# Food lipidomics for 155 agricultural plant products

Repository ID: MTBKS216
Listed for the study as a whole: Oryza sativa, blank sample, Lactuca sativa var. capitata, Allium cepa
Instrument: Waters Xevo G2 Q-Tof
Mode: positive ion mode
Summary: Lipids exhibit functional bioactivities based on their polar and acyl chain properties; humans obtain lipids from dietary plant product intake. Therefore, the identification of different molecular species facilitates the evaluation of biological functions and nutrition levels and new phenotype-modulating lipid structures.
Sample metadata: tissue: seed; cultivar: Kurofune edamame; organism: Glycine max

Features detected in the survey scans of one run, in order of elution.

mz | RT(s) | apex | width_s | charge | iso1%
894.766 | 524 | 7.8e2 | 19 | - | -
895.721 | 526 | 9.9e2 | 9 | - | -
930.845 | 529 | 2.2e3 | 11 | - | -
603.530 | 533 | 2.0e3 | 11 | - | -
883.382 | 533 | 1.5e3 | 13 | - | -
999.884 | 533 | 7.4e2 | 17 | - | -
883.587 | 535 | 1.7e3 | 8 | - | -
899.690 | 535 | 1.7e3 | 11 | - | -
902.274 | 535 | 1.5e3 | 13 | - | -
883.441 | 535 | 1.3e3 | 8 | - | -
1002.904 | 535 | 1.3e3 | 22 | - | -
1003.893 | 535 | 1.0e3 | 17 | - | -
907.822 | 535 | 9.3e2 | 22 | - | -
989.855 | 537 | 1.2e3 | 9 | - | -
873.763 | 539 | 1.8e3 | 22 | - | -
921.730 | 542 | 1.9e3 | 11 | - | -
907.774 | 542 | 8.4e2 | 17 | - | -
228.195 | 542 | 6.7e2 | 11 | - | -
940.824 | 544 | 1.9e3 | 13 | - | -
419.315 | 544 | 1.5e3 | 13 | - | -
897.786 | 544 | 1.2e3 | 15 | - | -
954.834 | 544 | 1.1e3 | 11 | - | -
170.126 | 546 | 1.4e3 | 15 | - | -
129.105 | 546 | 6.5e2 | 10 | - | -
962.852 | 546 | 6.0e2 | 15 | - | -
934.841 | 546 | 5.6e2 | 13 | - | -
1000.873 | 550 | 1.8e3 | 17 | - | -
933.850 | 550 | 1.1e3 | 11 | - | -
1018.684 | 550 | 8.6e2 | 16 | - | -
902.076 | 555 | 2.0e3 | 18 | - | -
995.706 | 555 | 7.0e2 | 12 | - | -
885.448 | 557 | 1.5e3 | 6 | - | -
908.565 | 557 | 8.8e2 | 14 | - | -
900.953 | 557 | 8.2e2 | 10 | - | -
1004.886 | 558 | 6.4e2 | 14 | - | -
886.787 | 560 | 1.4e3 | 10 | - | -
986.877 | 560 | 9.7e2 | 16 | - | -
924.750 | 562 | 1.2e3 | 10 | - | -
1020.934 | 562 | 1.1e3 | 16 | - | -
912.799 | 562 | 7.3e2 | 16 | - | -
171.148 | 564 | 6.4e2 | 14 | - | -
935.809 | 566 | 1.5e3 | 10 | - | -
929.229 | 566 | 6.5e2 | 11 | - | -
715.522 | 566 | 5.4e2 | 15 | - | -
1044.917 | 569 | 2.3e3 | 10 | - | -
998.876 | 569 | 1.8e3 | 13 | 1 | 73
890.651 | 569 | 1.4e3 | 15 | - | -
930.964 | 569 | 9.0e2 | 17 | - | -
985.873 | 569 | 6.0e2 | 8 | - | -
392.286 | 571 | 1.6e3 | 19 | - | -
972.897 | 571 | 1.4e3 | 19 | - | -
190.958 | 571 | 1.2e3 | 25 | - | -
409.380 | 571 | 1.1e3 | 17 | - | -
228.197 | 571 | 9.4e2 | 20 | - | -
383.362 | 571 | 8.1e2 | 8 | - | -
169.087 | 571 | 6.7e2 | 15 | - | -
707.646 | 573 | 2.3e3 | 8 | - | -
875.789 | 573 | 1.8e3 | 27 | - | -
129.103 | 573 | 1.5e3 | 13 | - | -
894.757 | 573 | 1.5e3 | 24 | - | -
692.634 | 573 | 1.4e3 | 10 | - | -
1003.909 | 573 | 1.4e3 | 17 | - | -
848.751 | 573 | 9.9e2 | 15 | - | -
420.315 | 573 | 9.0e2 | 29 | - | -
195.121 | 573 | 8.6e2 | 17 | - | -
279.154 | 573 | 5.6e2 | 17 | - | -
954.725 | 575 | 1.1e3 | 11 | - | -
962.868 | 577 | 1.4e3 | 13 | - | -
1016.891 | 579 | 7.5e2 | 31 | - | -
888.796 | 581 | 1.6e3 | 13 | - | -
603.531 | 581 | 1.3e3 | 9 | - | -
990.892 | 581 | 9.4e2 | 15 | - | -
905.298 | 583 | 1.9e3 | 9 | - | -
992.875 | 583 | 1.0e3 | 13 | - | -
977.867 | 583 | 7.7e2 | 17 | - | -
960.926 | 583 | 6.1e2 | 15 | - | -
932.732 | 585 | 2.2e3 | 12 | 1 | 36
925.762 | 585 | 1.9e3 | 15 | - | -
933.011 | 585 | 1.2e3 | 10 | - | -
1021.707 | 585 | 5.6e2 | 12 | - | -
930.612 | 587 | 1.9e3 | 14 | - | -
1005.920 | 587 | 1.4e3 | 19 | - | -
228.194 | 587 | 1.2e3 | 29 | - | -
1061.944 | 587 | 8.9e2 | 10 | 1 | 61
913.811 | 587 | 8.3e2 | 21 | - | -
690.515 | 587 | 7.9e2 | 10 | - | -
1004.901 | 589 | 2.1e3 | 10 | 1 | 92
237.171 | 589 | 5.8e2 | 19 | - | -
932.019 | 591 | 1.7e3 | 17 | - | -
251.185 | 591 | 1.5e3 | 41 | - | -
171.149 | 591 | 9.5e2 | 61 | - | -
894.752 | 593 | 2.2e3 | 12 | 1 | 47
870.761 | 593 | 8.8e2 | 14 | - | -
715.508 | 596 | 6.4e2 | 42 | - | -
399.344 | 596 | 5.4e2 | 18 | - | -
1026.884 | 598 | 1.8e3 | 18 | - | -
923.815 | 598 | 7.6e2 | 12 | - | -
708.670 | 598 | 6.3e2 | 39 | - | -
193.143 | 600 | 9.2e2 | 43 | - | -
850.780 | 600 | 6.6e2 | 12 | - | -
1100.737 | 600 | 6.4e2 | 7 | - | -
980.804 | 600 | 6.2e2 | 7 | - | -
1045.931 | 600 | 5.7e2 | 18 | - | -
1027.902 | 601 | 2.1e3 | 9 | 1 | 56
905.845 | 601 | 2.0e3 | 18 | - | -
1073.954 | 601 | 1.8e3 | 10 | - | -
957.115 | 601 | 1.7e3 | 9 | - | -
1012.895 | 601 | 1.2e3 | 11 | - | -
227.127 | 601 | 8.8e2 | 28 | - | -
848.772 | 601 | 6.7e2 | 14 | - | -
279.161 | 603 | 1.2e3 | 20 | - | -
928.761 | 605 | 7.7e2 | 12 | - | -
927.775 | 607 | 2.3e3 | 8 | - | -
1036.949 | 607 | 1.1e3 | 10 | - | -
399.354 | 607 | 6.8e2 | 22 | - | -
111.092 | 607 | 6.1e2 | 22 | - | -
939.843 | 610 | 1.0e3 | 14 | - | -
227.133 | 610 | 7.8e2 | 12 | - | -
932.626 | 612 | 2.0e3 | 10 | - | -
211.132 | 612 | 6.2e2 | 14 | - | -
933.200 | 614 | 1.7e3 | 8 | - | -
934.030 | 614 | 1.6e3 | 12 | - | -
444.410 | 614 | 7.0e2 | 16 | - | -
183.103 | 614 | 7.0e2 | 34 | - | -
1064.962 | 614 | 5.6e2 | 8 | - | -
1062.964 | 616 | 1.9e3 | 8 | - | -
933.093 | 616 | 1.2e3 | 12 | - | -
897.760 | 616 | 1.1e3 | 16 | - | -
901.835 | 617 | 8.9e2 | 18 | - | -
941.847 | 617 | 8.4e2 | 11 | - | -
690.486 | 617 | 8.2e2 | 34 | - | -
959.062 | 617 | 8.0e2 | 13 | - | -
931.819 | 617 | 6.0e2 | 10 | - | -
959.130 | 619 | 9.5e2 | 11 | - | -
878.808 | 619 | 9.3e2 | 10 | 1 | 34
1043.921 | 619 | 7.6e2 | 25 | - | -
1088.976 | 622 | 1.9e3 | 10 | 1 | 68
1076.967 | 622 | 1.1e3 | 10 | - | -
690.501 | 622 | 9.5e2 | 23 | 1 | 43
1180.031 | 622 | 7.6e2 | 11 | - | -
1032.946 | 622 | 6.1e2 | 15 | - | -
1102.737 | 622 | 5.7e2 | 8 | - | -
1046.914 | 622 | 5.7e2 | 10 | - | -
1033.919 | 622 | 5.5e2 | 11 | - | -
251.187 | 623 | 1.6e3 | 36 | - | -
449.337 | 623 | 8.8e2 | 21 | - | -
716.512 | 623 | 5.9e2 | 32 | - | -
279.157 | 625 | 1.3e3 | 15 | - | -
129.103 | 625 | 1.1e3 | 45 | - | -
877.790 | 625 | 9.1e2 | 23 | - | -
151.098 | 625 | 8.7e2 | 68 | - | -
147.932 | 627 | 1.6e3 | 75 | - | -
420.318 | 627 | 8.7e2 | 52 | - | -
169.087 | 627 | 8.0e2 | 44 | - | -
948.770 | 629 | 5.8e2 | 10 | - | -
1055.927 | 631 | 1.3e3 | 8 | 1 | 81
1016.906 | 631 | 6.7e2 | 9 | - | -
967.805 | 631 | 6.6e2 | 9 | - | -
149.023 | 633 | 1.4e3 | 65 | - | -
1042.942 | 633 | 8.0e2 | 13 | - | -
1016.930 | 633 | 7.6e2 | 31 | - | -
894.752 | 635 | 1.7e3 | 28 | - | -
875.773 | 635 | 1.3e3 | 15 | - | -
690.511 | 635 | 8.1e2 | 21 | - | -
848.767 | 635 | 6.3e2 | 32 | - | -
850.785 | 635 | 5.9e2 | 28 | - | -
427.382 | 636 | 1.3e3 | 23 | - | -
103.112 | 636 | 1.2e3 | 65 | - | -
950.913 | 638 | 1.2e3 | 10 | - | -
967.838 | 640 | 2.2e3 | 16 | - | -
983.831 | 640 | 1.3e3 | 13 | - | -
1034.927 | 640 | 1.1e3 | 18 | - | -
963.124 | 640 | 1.1e3 | 7 | - | -
399.357 | 640 | 7.0e2 | 13 | - | -
1004.916 | 642 | 2.3e3 | 12 | 1 | 63
1090.994 | 642 | 1.4e3 | 14 | - | -
962.554 | 642 | 8.1e2 | 9 | - | -
661.616 | 642 | 6.8e2 | 7 | - | -
943.864 | 642 | 5.9e2 | 9 | 1 | 65
1036.939 | 642 | 5.6e2 | 14 | - | -
1004.947 | 645 | 1.3e3 | 14 | - | -
1048.946 | 645 | 8.0e2 | 11 | - | -
690.488 | 645 | 8.0e2 | 10 | - | -
195.127 | 645 | 6.8e2 | 30 | - | -
371.317 | 645 | 5.8e2 | 13 | - | -
121.122 | 648 | 2.1e3 | 109 | - | -
714.502 | 648 | 9.5e2 | 38 | 1 | 66
193.141 | 648 | 8.3e2 | 21 | - | -
114.090 | 648 | 6.3e2 | 20 | - | -
183.100 | 649 | 5.6e2 | 16 | - | -
1057.954 | 651 | 1.9e3 | 9 | 1 | 49
1102.993 | 651 | 1.8e3 | 9 | 1 | 88
875.789 | 651 | 6.9e2 | 11 | - | -
899.795 | 652 | 8.8e2 | 10 | - | -
899.752 | 652 | 6.2e2 | 12 | - | -
1117.019 | 653 | 9.9e2 | 9 | - | -
953.838 | 655 | 1.7e3 | 8 | 1 | 72
953.873 | 655 | 1.1e3 | 6 | - | -
371.308 | 655 | 7.8e2 | 10 | - | -
427.374 | 656 | 1.3e3 | 26 | - | -
